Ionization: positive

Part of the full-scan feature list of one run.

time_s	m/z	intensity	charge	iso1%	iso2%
1047	136.028	1.6e1	-	-	-
1047	450.397	1.4e1	-	-	-
1048	600.553	5.5e1	-	-	-
1048	684.636	5.5e1	-	-	-
1048	529.453	3.4e1	-	-	-
1048	497.481	2.8e1	-	-	-
1048	454.413	1.9e1	-	-	-
1048	551.412	1.2e1	-	-	-
1048	217.109	3.2e1	-	-	-
1048	744.720	3.2e1	-	-	-
1048	511.504	3.0e1	-	-	-
1049	581.587	6.2e1	-	-	-
1049	537.529	4.9e1	-	-	-
1049	677.680	4.9e1	-	-	-
1049	561.526	4.5e1	-	-	-
1049	519.476	3.2e1	-	-	-
1049	129.988	2.7e1	-	-	-
1049	124.090	1.6e1	-	-	-
1049	444.345	1.2e1	-	-	-
1049	642.593	5.6e1	-	-	-
1049	656.614	5.5e1	-	-	-
1049	520.488	4.8e1	-	-	-
1049	533.489	3.9e1	-	-	-
1049	521.492	3.1e1	-	-	-
1049	410.366	1.8e1	-	-	-
1050	560.527	4.5e1	-	-	-
1050	708.527	4.4e1	-	-	-
1050	559.504	3.5e1	-	-	-
1050	742.514	2.3e1	-	-	-
1050	591.572	6.3e1	-	-	-
1050	663.673	5.6e1	-	-	-
1050	671.630	4.3e1	-	-	-
1050	261.132	2.3e1	-	-	-
1050	341.277	1.5e1	-	-	-
1051	586.541	5.0e1	-	-	-
1051	547.507	4.8e1	-	-	-
1051	557.485	4.1e1	-	-	-
1051	380.341	2.2e1	-	-	-
1051	752.532	1.6e1	-	-	-
1051	635.636	6.3e1	-	-	-
